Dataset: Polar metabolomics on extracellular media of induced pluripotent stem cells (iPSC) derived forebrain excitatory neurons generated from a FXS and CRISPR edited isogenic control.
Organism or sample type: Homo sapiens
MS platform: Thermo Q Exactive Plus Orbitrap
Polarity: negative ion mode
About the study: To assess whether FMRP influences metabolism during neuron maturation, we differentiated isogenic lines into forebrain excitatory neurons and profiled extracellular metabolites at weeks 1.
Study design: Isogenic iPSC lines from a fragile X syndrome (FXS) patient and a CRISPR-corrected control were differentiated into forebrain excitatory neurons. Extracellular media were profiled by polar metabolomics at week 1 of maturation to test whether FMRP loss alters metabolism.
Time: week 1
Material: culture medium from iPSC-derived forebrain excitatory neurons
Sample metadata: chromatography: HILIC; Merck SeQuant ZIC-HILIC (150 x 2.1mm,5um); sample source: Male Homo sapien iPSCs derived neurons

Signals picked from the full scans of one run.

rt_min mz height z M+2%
3.97 224.104 1.2e5 1 -
3.97 129.018 9.9e4 - -
3.97 163.014 5.0e4 - -
3.97 164.034 4.7e4 - -
3.99 162.959 1.3e5 - -
3.99 175.080 7.0e4 - -
3.99 255.089 6.8e4 - -
3.99 136.990 6.7e4 - -
3.99 199.098 5.4e4 - -
3.99 92.013 4.9e4 - -
3.99 205.092 3.9e4 - -
3.99 155.070 3.7e4 - -
4.01 106.036 8.3e4 - -
4.01 109.003 6.6e4 - -
4.01 76.987 6.4e4 - -
4.01 174.086 5.3e4 - -
4.01 251.069 3.1e4 - -
4.04 126.055 5.3e4 - -
4.04 192.041 4.9e4 - -
4.04 83.032 4.8e4 - -
4.04 123.038 4.7e4 - -
4.04 179.093 4.2e4 - -
4.04 151.025 3.8e4 - -
4.04 85.003 3.7e4 - -
4.06 159.030 2.6e5 - -
4.06 142.040 1.8e5 - -
4.06 187.081 9.7e4 - -
4.06 207.088 9.2e4 - -
4.06 189.041 8.8e4 - -
4.06 215.068 8.4e4 - -
4.06 131.060 7.4e4 - -
4.06 186.041 7.2e4 - -
4.06 137.054 6.6e4 - -
4.06 113.023 6.6e4 - -
4.06 149.071 6.5e4 - -
4.06 152.082 6.1e4 - -
4.06 141.030 6.0e4 - -
4.06 192.088 5.8e4 - -
4.06 163.070 5.1e4 - -
4.06 178.081 5.1e4 - -
4.06 174.030 5.0e4 - -
4.06 124.059 4.7e4 - -
4.06 148.014 4.6e4 - -
4.06 198.041 4.5e4 - -
4.06 109.051 4.5e4 - -
4.06 147.075 4.5e4 - -
4.06 94.037 4.5e4 - -
4.06 173.065 4.1e4 - -
4.06 214.092 4.0e4 - -
4.06 291.111 3.6e4 - -
4.06 175.098 3.5e4 - -
4.06 238.093 3.4e4 - -
4.06 268.132 3.2e4 - -
4.06 185.154 3.1e4 - -
4.06 245.104 3.0e4 - -
4.09 228.932 9.8e4 - -
4.09 215.104 6.4e4 - -
4.09 176.065 5.9e4 - -
4.09 176.093 5.9e4 - -
4.09 121.003 5.7e4 - -
4.09 208.062 5.5e4 - -
4.09 190.081 5.1e4 - -
4.09 110.071 4.4e4 - -
4.09 103.029 4.1e4 - -
4.09 99.055 4.0e4 - -
4.09 217.109 3.8e4 - -
4.09 197.046 3.8e4 - -
4.09 268.925 3.4e4 - -
4.11 95.979 5.6e4 - -
4.11 129.045 4.8e4 - -
4.11 137.940 4.2e4 - -
4.11 279.111 3.4e4 - -
4.13 134.894 4.2e4 - -
4.13 151.039 3.7e4 - -
4.13 334.896 3.2e4 - -
4.16 312.011 6.0e4 - -
4.21 166.017 4.8e4 - -
4.21 185.154 3.7e4 - -
4.21 157.086 3.6e4 - -
4.21 194.056 3.3e4 - -
4.23 158.081 5.4e4 - -
4.23 136.039 5.2e4 - -
4.23 214.092 4.4e4 - -
4.23 91.012 4.2e4 - -
4.23 123.038 3.5e4 - -
4.23 151.014 3.4e4 - -
4.26 106.036 6.7e4 - -
4.26 103.039 6.4e4 - -
4.26 148.070 5.4e4 - -
4.26 163.050 5.0e4 - -
4.26 163.070 4.3e4 - -
4.26 185.070 4.3e4 - -
4.26 221.068 4.1e4 - -
4.26 188.046 4.0e4 - -
4.26 178.025 3.8e4 - -
4.26 107.031 3.7e4 - -
4.26 211.081 3.7e4 - -
4.28 175.098 4.4e4 - -
4.28 188.065 3.2e4 - -
4.30 117.020 1.7e5 - -
4.30 99.055 3.8e4 - -
4.33 192.088 5.6e4 - -
4.33 74.992 4.3e4 - -
4.33 235.083 3.1e4 - -
4.35 92.013 5.2e4 - -
4.35 190.081 4.6e4 - -
4.35 120.032 4.1e4 - -
4.35 147.075 4.0e4 - -
4.35 248.973 3.4e4 - -
4.38 174.041 6.7e4 - -
4.38 136.998 6.6e4 - -
4.38 260.094 5.8e4 - -
4.38 83.032 5.6e4 - -
4.38 84.044 5.0e4 - -
4.38 305.079 4.7e4 - -
4.38 129.045 4.4e4 - -
4.38 205.092 3.5e4 - -
4.40 141.020 4.9e4 - -
4.40 152.082 4.8e4 - -
4.40 134.894 4.7e4 - -
4.40 214.092 4.3e4 - -
4.40 366.058 3.8e4 - -
4.40 167.045 3.6e4 - -
4.40 167.107 3.4e4 - -
4.43 117.020 1.8e5 - -
4.43 198.041 4.4e4 - -
4.43 80.010 3.4e4 - -
4.43 221.058 3.0e4 - -
4.45 281.108 9.5e4 - -
4.45 106.036 7.4e4 - -
4.45 165.018 5.3e4 - -
4.45 95.974 4.4e4 - -
4.47 110.975 1.7e5 - -
4.47 143.070 5.5e4 - -
4.50 400.112 1.2e5 - -
4.50 151.070 5.7e4 - -
4.50 198.088 5.2e4 - -
4.50 163.070 4.2e4 - -
4.50 96.976 3.6e4 - -
4.50 163.014 3.5e4 - -
4.50 154.025 3.4e4 - -
4.52 122.024 8.2e4 - -
4.52 116.034 6.9e4 - -
4.52 72.992 6.5e4 - -
4.52 217.084 5.9e4 - -
4.52 124.014 5.9e4 - -
4.52 71.012 5.6e4 - -
4.52 188.939 5.2e4 - -
4.52 124.039 4.7e4 - -
4.52 123.038 4.6e4 - -
4.52 127.014 4.5e4 - -
4.52 171.030 4.4e4 - -
4.52 174.030 4.4e4 - -
4.52 103.029 4.4e4 - -
4.52 112.003 4.1e4 - -
4.52 174.086 3.9e4 - -
4.52 147.019 3.1e4 - -
4.55 219.106 1.5e5 - -
4.57 106.044 7.3e4 - -
4.57 84.044 4.1e4 - -
4.57 240.085 2.9e4 - -
4.59 88.039 8.9e4 - -
4.59 76.987 8.8e4 - -
4.59 72.008 6.9e4 - -
4.59 139.061 6.9e4 - -
4.59 180.041 6.5e4 - -
4.59 176.065 5.7e4 - -
4.59 162.041 5.7e4 - -
4.59 256.120 5.7e4 - -
4.59 125.071 5.7e4 - -
4.59 99.055 5.2e4 - -
4.59 145.059 5.2e4 - -
4.59 139.006 5.1e4 - -
4.59 168.041 5.1e4 - -
4.59 204.052 4.1e4 - -
4.59 217.109 3.9e4 - -
4.59 94.037 3.6e4 - -
4.59 77.013 3.6e4 - -
4.59 234.063 3.3e4 - -
4.62 73.028 1.7e5 - -
4.62 93.019 5.7e4 - -
4.62 152.082 5.2e4 - -
4.62 303.081 3.4e4 - -
4.62 174.049 3.0e4 - -
4.64 206.068 5.8e4 - -
4.64 182.056 4.6e4 - -
4.64 96.976 4.0e4 - -
4.64 115.058 3.7e4 - -
4.67 243.081 7.8e4 - -
4.67 122.966 5.9e4 - -
4.69 154.946 5.2e4 - -
4.69 124.059 4.3e4 - -
4.69 168.066 3.2e4 - -
4.72 84.950 1.4e5 - -
4.72 176.065 5.7e4 - -
4.72 124.014 4.5e4 - -
4.72 74.992 3.3e4 - -
4.74 117.020 1.9e5 - -
4.74 84.019 8.1e4 - -
4.74 109.003 6.6e4 - -
